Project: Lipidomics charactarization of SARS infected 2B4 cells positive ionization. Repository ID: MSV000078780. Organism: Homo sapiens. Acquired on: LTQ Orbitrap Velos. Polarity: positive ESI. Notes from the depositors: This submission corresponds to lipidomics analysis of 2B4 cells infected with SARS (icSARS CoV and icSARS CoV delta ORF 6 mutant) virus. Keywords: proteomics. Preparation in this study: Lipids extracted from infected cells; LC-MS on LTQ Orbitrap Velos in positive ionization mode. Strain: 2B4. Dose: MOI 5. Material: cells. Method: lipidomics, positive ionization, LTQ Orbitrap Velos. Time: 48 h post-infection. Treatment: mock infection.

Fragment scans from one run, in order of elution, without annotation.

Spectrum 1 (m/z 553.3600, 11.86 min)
Dominant: m/z 266.141 / 536.324
Major: m/z 265.136 / 535.299
Minor: m/z 311.249 / 312.229 / 480.317 / 490.335 / 497.300 / 507.331 / 518.229 / 523.292
Trace: m/z 459.165 / 479.289 / 483.343 / 493.248 / 517.400 / 525.349

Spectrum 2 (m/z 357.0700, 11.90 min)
Dominant: m/z 287.006 / 357.067
Major: m/z 285.009 / 286.009
Minor: m/z 91.057 / 270.975
Trace: m/z 92.057 / 93.054 / 237.146 / 267.999 / 268.994 / 269.978 / 319.224 / 339.197 / 341.035

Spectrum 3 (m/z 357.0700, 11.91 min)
Dominant: m/z 321.231 / 339.203
Major: m/z 268.991
Minor: m/z 266.988 / 267.986 / 287.034 / 301.144 / 311.216 / 319.258 / 327.105 / 338.219 / 340.133 / 341.040
Trace: m/z 283.092 / 285.049 / 286.032 / 303.210 / 329.182

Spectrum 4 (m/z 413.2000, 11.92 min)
Dominant: m/z 279.100
Major: m/z 395.222
Minor: m/z 119.048 / 133.010 / 225.094 / 263.093 / 341.155 / 357.196 / 367.198
Trace: m/z 145.014 / 243.075 / 245.092 / 261.154 / 285.132 / 319.112 / 339.222 / 377.207 / 396.232

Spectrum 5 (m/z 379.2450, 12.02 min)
Dominant: m/z 279.140
Major: m/z 361.222
Minor: m/z 259.143 / 349.224
Trace: m/z 261.208 / 323.184 / 347.203 / 362.246

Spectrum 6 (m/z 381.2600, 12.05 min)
Dominant: m/z 363.230
Major: m/z 185.059 / 280.175 / 335.217
Minor: m/z 261.146 / 279.127 / 281.123 / 307.220 / 321.143 / 325.215 / 339.112 / 345.191 / 349.175 / 353.168 / 362.229 / 364.208
Trace: m/z 245.171 / 351.234

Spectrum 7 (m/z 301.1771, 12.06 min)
Dominant: m/z 240.189 / 255.150 / 283.155
Minor: m/z 145.041 / 173.090 / 241.078 / 245.173 / 259.091 / 265.147 / 273.164 / 282.253
Trace: m/z 109.133 / 131.071 / 203.183 / 217.117 / 227.118 / 231.122 / 284.232

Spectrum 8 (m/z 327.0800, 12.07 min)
Dominant: m/z 281.132 / 309.187
Major: m/z 253.149 / 271.090 / 291.169
Minor: m/z 221.109 / 223.046 / 250.965 / 257.121 / 267.200 / 270.094 / 282.181 / 283.146 / 285.226 / 294.156 / 299.196 / 308.192 / 310.185

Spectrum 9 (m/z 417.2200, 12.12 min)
Dominant: m/z 119.054 / 120.041
Major: m/z 297.090 / 399.216
Minor: m/z 121.033 / 126.984 / 279.073 / 295.101 / 296.082 / 361.137 / 400.328
Trace: m/z 91.045 / 127.958 / 133.020 / 133.998 / 278.160 / 281.108 / 288.275

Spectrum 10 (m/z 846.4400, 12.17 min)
Dominant: m/z 661.580
Major: m/z 828.581 / 829.507
Minor: m/z 236.011 / 531.332 / 563.433 / 731.566 / 748.500 / 759.502 / 786.483 / 790.259 / 791.352 / 803.473 / 810.564 / 811.474 / 817.145 / 827.863
Trace: m/z 660.629

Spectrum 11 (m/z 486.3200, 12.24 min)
Dominant: m/z 469.213
Major: m/z 397.186 / 468.259
Minor: m/z 227.109 / 319.090 / 395.251 / 396.261 / 399.242 / 412.243 / 413.312 / 430.425 / 431.320 / 440.243 / 450.392 / 451.215 / 464.896 / 477.495
Trace: m/z 469.922

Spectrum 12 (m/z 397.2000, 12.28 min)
Dominant: m/z 119.063
Major: m/z 133.035 / 247.137 / 379.230
Minor: m/z 97.054 / 263.119 / 277.130 / 361.194
Trace: m/z 111.024 / 151.039 / 199.100 / 211.088 / 229.099 / 298.296 / 299.359 / 341.224 / 351.184 / 380.186

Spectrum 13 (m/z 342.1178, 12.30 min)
Dominant: m/z 133.023 / 151.020
Major: m/z 98.026 / 248.059 / 266.054 / 323.151 / 324.140
Minor: m/z 97.035 / 115.994 / 178.011 / 193.023 / 202.045 / 235.069 / 265.099 / 281.145 / 285.215 / 296.211 / 325.131

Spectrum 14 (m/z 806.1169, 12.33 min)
Dominant: m/z 789.090
Major: m/z 233.026 / 568.133 / 632.095
Minor: m/z 184.073 / 185.059 / 197.071 / 244.089 / 504.167 / 584.127 / 681.069 / 708.125 / 725.129
Trace: m/z 201.036 / 217.031 / 260.083 / 336.115 / 617.111

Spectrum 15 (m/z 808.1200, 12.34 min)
Dominant: m/z 184.073
Major: m/z 634.097
Minor: m/z 185.059 / 185.076 / 197.071 / 233.024 / 244.090 / 568.132 / 570.133 / 632.092 / 683.067 / 710.126 / 791.090
Trace: m/z 217.031 / 260.080 / 336.112 / 633.099 / 727.130

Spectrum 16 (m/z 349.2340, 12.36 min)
Dominant: m/z 249.141 / 279.152
Minor: m/z 319.213 / 321.225 / 331.206
Trace: m/z 221.147 / 261.146

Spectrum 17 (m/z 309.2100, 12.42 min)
Dominant: m/z 221.117 / 253.143
Major: m/z 115.039
Minor: m/z 165.054 / 175.111 / 193.122 / 203.106 / 277.181 / 309.206
Trace: m/z 179.107 / 197.082 / 207.100

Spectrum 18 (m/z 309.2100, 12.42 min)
Dominant: m/z 253.089
Major: m/z 221.074 / 277.144
Minor: m/z 115.001 / 263.128 / 291.153
Trace: m/z 193.171 / 199.144 / 231.098 / 239.056 / 249.154 / 259.185

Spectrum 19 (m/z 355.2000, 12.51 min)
Dominant: m/z 319.223
Major: m/z 221.151 / 249.146
Minor: m/z 215.044 / 285.009 / 285.122 / 355.200
Trace: m/z 179.067 / 267.156 / 291.229

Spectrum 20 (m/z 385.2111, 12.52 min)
Dominant: m/z 349.234
Major: m/z 385.211
Minor: m/z 249.146 / 279.156 / 285.122 / 331.224
Trace: m/z 119.085 / 221.151

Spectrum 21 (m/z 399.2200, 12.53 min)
Dominant: m/z 119.085 / 221.151
Major: m/z 249.145
Minor: m/z 120.089 / 133.065 / 147.080 / 151.072 / 179.067 / 311.138 / 363.213 / 381.215
Trace: m/z 121.064 / 134.068 / 213.054 / 235.166 / 269.127 / 335.219 / 345.239

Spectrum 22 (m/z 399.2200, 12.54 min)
Dominant: m/z 119.023 / 363.183 / 381.180
Major: m/z 174.998 / 237.105 / 249.098 / 253.092 / 279.059 / 299.110
Minor: m/z 119.996 / 215.058 / 221.097 / 245.083 / 315.146 / 327.157 / 329.071 / 343.139 / 369.190

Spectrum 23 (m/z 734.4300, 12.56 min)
Dominant: m/z 183.991
Major: m/z 319.171 / 320.174
Minor: m/z 184.989 / 185.982 / 221.058 / 222.044 / 249.149 / 699.371 / 716.309 / 717.424
Trace: m/z 250.102 / 419.197 / 549.397 / 623.329

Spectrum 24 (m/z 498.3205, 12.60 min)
Dominant: m/z 480.274
Major: m/z 421.191 / 422.177 / 481.283
Minor: m/z 102.118 / 228.054 / 273.158 / 313.256 / 357.260 / 364.193 / 441.276 / 442.259 / 452.280 / 462.284 / 463.322
Trace: m/z 272.055 / 378.213 / 435.223

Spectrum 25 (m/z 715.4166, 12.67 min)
Dominant: m/z 319.193
Major: m/z 698.363
Minor: m/z 221.155 / 249.090 / 680.406 / 685.320 / 697.290 / 715.417
Trace: m/z 574.554 / 617.465 / 655.397 / 656.572 / 659.364 / 669.320 / 671.327 / 679.367 / 693.722

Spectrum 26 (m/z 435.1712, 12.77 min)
Dominant: m/z 147.080
Major: m/z 283.052
Minor: m/z 359.155 / 403.145
Trace: m/z 157.101 / 267.042 / 323.104 / 379.166 / 435.177

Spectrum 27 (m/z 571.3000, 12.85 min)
Dominant: m/z 285.111 / 286.124 / 326.164 / 327.152
Major: m/z 135.039 / 136.037 / 287.109 / 325.164 / 328.159 / 329.201
Minor: m/z 173.040 / 265.090 / 266.085 / 267.077 / 284.109 / 459.244 / 553.293 / 554.384

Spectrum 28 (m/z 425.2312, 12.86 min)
Dominant: m/z 119.042
Minor: m/z 133.007 / 141.017 / 151.023 / 161.059 / 187.054 / 215.060 / 233.096 / 275.131 / 291.114 / 407.241 / 408.316
Trace: m/z 91.066 / 159.071 / 171.065 / 277.073 / 365.167 / 383.150

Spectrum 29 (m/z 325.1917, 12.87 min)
Dominant: m/z 269.102
Major: m/z 135.016
Minor: m/z 173.038 / 307.198
Trace: m/z 293.192

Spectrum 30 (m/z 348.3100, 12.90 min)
Dominant: m/z 348.306
Major: m/z 256.240 / 330.222
Minor: m/z 166.057 / 292.085 / 300.290 / 306.174 / 331.281
Trace: m/z 122.061 / 224.286 / 249.269 / 260.294 / 268.297 / 274.124 / 278.247 / 286.321 / 313.263 / 318.248

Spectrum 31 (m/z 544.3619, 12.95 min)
Dominant: m/z 514.344 / 526.286 / 527.302
Major: m/z 496.292
Minor: m/z 403.217 / 471.272 / 509.319 / 535.531
Trace: m/z 184.065 / 285.143 / 305.237 / 439.305 / 484.221 / 488.258 / 495.314 / 498.264 / 501.334 / 513.588

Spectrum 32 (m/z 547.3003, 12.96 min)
Dominant: m/z 529.374
Major: m/z 233.095 / 273.100 / 517.349 / 530.343 / 538.499
Minor: m/z 207.937 / 393.219 / 411.194 / 427.265 / 442.246 / 456.248 / 460.320 / 477.252 / 491.216 / 511.252 / 512.295 / 547.304

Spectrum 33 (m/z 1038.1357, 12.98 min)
Dominant: m/z 233.026 / 261.090
Major: m/z 185.059 / 197.071 / 800.150
Minor: m/z 141.070 / 168.056 / 169.065 / 187.075 / 293.079 / 337.121 / 736.188 / 864.111
Trace: m/z 253.095 / 274.041 / 444.361 / 486.185 / 978.373

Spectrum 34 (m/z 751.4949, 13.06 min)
Dominant: m/z 691.496 / 734.514
Minor: m/z 364.227 / 365.233 / 390.256 / 721.258 / 733.446
Trace: m/z 235.116 / 291.180 / 330.874 / 387.346 / 388.262 / 391.266 / 610.655 / 692.157 / 716.452

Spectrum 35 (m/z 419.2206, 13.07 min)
Dominant: m/z 135.080
Minor: m/z 345.239 / 349.270 / 402.336
Trace: m/z 107.049 / 233.151 / 241.122 / 303.229 / 365.184 / 383.195 / 385.309

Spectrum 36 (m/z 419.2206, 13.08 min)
Dominant: m/z 135.035 / 402.345
Major: m/z 349.256 / 363.157 / 401.239
Minor: m/z 107.037 / 285.113 / 325.170 / 345.208 / 373.206 / 383.170 / 384.273 / 385.302 / 400.303
Trace: m/z 265.206 / 303.253 / 337.185 / 391.358

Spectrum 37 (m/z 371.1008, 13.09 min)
Dominant: m/z 315.135
Major: m/z 333.239
Minor: m/z 175.015 / 231.078 / 259.073 / 269.128 / 271.124 / 285.009 / 315.025 / 334.242 / 353.211 / 355.069
Trace: m/z 233.151 / 263.162 / 270.131 / 297.146 / 311.201 / 325.216

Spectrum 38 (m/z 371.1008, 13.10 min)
Dominant: m/z 315.118 / 355.055
Minor: m/z 333.215 / 353.204
Trace: m/z 268.230 / 271.095 / 325.181 / 334.211 / 335.209 / 352.210 / 354.413

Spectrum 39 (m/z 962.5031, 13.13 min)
Dominant: m/z 493.245 / 777.397
Major: m/z 945.521
Minor: m/z 944.614
Trace: m/z 209.075 / 493.883 / 737.430 / 778.038

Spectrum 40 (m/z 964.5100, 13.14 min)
Dominant: m/z 779.505
Major: m/z 493.328 / 494.329 / 495.289 / 778.500 / 947.524
Minor: m/z 777.491 / 929.504 / 946.466
Trace: m/z 209.164 / 859.599 / 918.476 / 920.640 / 928.456 / 936.907

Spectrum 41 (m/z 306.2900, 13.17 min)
Dominant: m/z 257.242
Major: m/z 287.264
Minor: m/z 122.042 / 123.016 / 256.236 / 258.225 / 288.234
Trace: m/z 118.112 / 243.261 / 261.318 / 269.235

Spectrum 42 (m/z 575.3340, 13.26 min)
Dominant: m/z 299.148 / 557.296 / 558.259
Major: m/z 301.122 / 540.422 / 545.200
Minor: m/z 259.177 / 333.241 / 390.310 / 475.157 / 510.920 / 515.429 / 519.375 / 529.292 / 531.358 / 539.494 / 559.341 / 566.529

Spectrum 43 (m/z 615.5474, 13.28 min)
Dominant: m/z 479.256
Major: m/z 312.266 / 598.347
Minor: m/z 256.237 / 286.311 / 304.261 / 311.268 / 313.251 / 330.269 / 356.312 / 433.363 / 480.264 / 555.453 / 571.560 / 580.425 / 585.148 / 597.321 / 606.367

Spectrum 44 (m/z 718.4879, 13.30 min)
Dominant: m/z 184.010 / 577.559
Minor: m/z 683.143 / 700.504 / 701.465
Trace: m/z 658.405 / 672.381 / 688.553

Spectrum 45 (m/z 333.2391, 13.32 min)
Dominant: m/z 233.097 / 315.198
Major: m/z 263.129
Minor: m/z 249.119 / 251.187 / 259.108 / 273.086 / 277.114 / 287.150 / 291.046 / 297.269 / 303.177 / 305.187 / 314.256 / 316.264
Trace: m/z 127.045 / 151.059 / 276.224

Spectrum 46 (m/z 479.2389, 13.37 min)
Dominant: m/z 461.172 / 479.236
Major: m/z 405.232 / 462.198
Minor: m/z 213.007 / 381.250 / 385.192 / 408.964 / 419.240 / 423.187 / 433.287 / 434.344 / 435.303 / 443.274 / 447.212 / 449.240 / 451.331 / 463.010

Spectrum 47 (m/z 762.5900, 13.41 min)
Dominant: m/z 184.001
Major: m/z 184.989 / 577.528
Minor: m/z 186.009 / 727.393 / 744.449 / 745.463
Trace: m/z 378.287 / 621.601 / 719.430

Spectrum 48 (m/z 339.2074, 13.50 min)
Dominant: m/z 283.116
Minor: m/z 239.068 / 277.132 / 295.158 / 321.186
Trace: m/z 253.093 / 265.157 / 269.107 / 279.130 / 303.190

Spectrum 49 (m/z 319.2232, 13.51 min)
Dominant: m/z 249.128
Minor: m/z 221.142 / 263.097 / 291.203 / 301.153
Trace: m/z 273.187

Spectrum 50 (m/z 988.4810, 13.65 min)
Dominant: m/z 928.647 / 971.647
Minor: m/z 493.275 / 519.291 / 803.443 / 927.755 / 970.652
Trace: m/z 911.698 / 926.725 / 929.552 / 972.674

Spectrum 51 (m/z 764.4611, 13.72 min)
Dominant: m/z 729.369
Major: m/z 270.999 / 747.474
Minor: m/z 156.959 / 229.056 / 385.049 / 499.240 / 623.502 / 704.481
Trace: m/z 183.981 / 289.075 / 403.215 / 517.236 / 613.341 / 687.398 / 728.090 / 730.146 / 746.315

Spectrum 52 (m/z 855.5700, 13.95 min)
Dominant: m/z 795.591 / 837.605 / 838.563
Major: m/z 794.623
Trace: m/z 291.187 / 793.640 / 839.370

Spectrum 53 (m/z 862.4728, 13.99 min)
Dominant: m/z 827.444
Minor: m/z 844.450 / 845.509
Trace: m/z 677.506 / 726.601

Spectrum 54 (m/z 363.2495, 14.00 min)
Dominant: m/z 303.212
Major: m/z 293.163
Minor: m/z 303.847 / 331.235 / 345.206
Trace: m/z 233.146 / 263.158 / 307.131

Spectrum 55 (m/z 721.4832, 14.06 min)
Dominant: m/z 133.086 / 184.073 / 291.231
Major: m/z 247.205
Minor: m/z 121.064 / 131.070 / 147.080 / 165.090 / 175.097 / 177.111 / 185.078 / 191.107 / 209.116 / 273.220
Trace: m/z 167.107 / 235.134 / 406.454 / 498.490

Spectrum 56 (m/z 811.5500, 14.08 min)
Dominant: m/z 751.545 / 794.538
Major: m/z 793.599
Minor: m/z 750.642 / 795.224
Trace: m/z 184.031 / 291.188 / 749.556 / 752.206

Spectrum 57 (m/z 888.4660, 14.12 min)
Dominant: m/z 493.269 / 777.428
Major: m/z 703.396 / 737.329
Minor: m/z 419.244 / 569.307 / 871.405

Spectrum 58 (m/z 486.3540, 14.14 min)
Dominant: m/z 399.244
Major: m/z 469.256
Minor: m/z 304.284 / 385.233 / 386.273 / 387.205 / 413.301 / 450.315 / 468.207
Trace: m/z 200.148 / 288.276 / 292.110 / 380.272 / 398.288 / 440.296 / 442.398 / 451.342 / 456.427

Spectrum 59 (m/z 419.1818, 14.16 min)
Dominant: m/z 135.010 / 383.182 / 401.247 / 419.188
Major: m/z 317.165 / 345.234 / 349.236 / 363.161
Minor: m/z 288.224 / 303.254 / 325.204 / 348.243 / 359.326 / 373.279 / 375.290 / 391.238 / 400.326 / 402.194

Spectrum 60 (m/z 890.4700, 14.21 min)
Dominant: m/z 494.247 / 779.476
Major: m/z 493.222 / 495.268 / 705.400 / 739.364 / 873.538
Minor: m/z 419.230 / 420.176 / 687.697 / 704.359 / 737.680 / 738.455 / 754.596 / 778.408 / 854.662 / 855.477 / 872.463
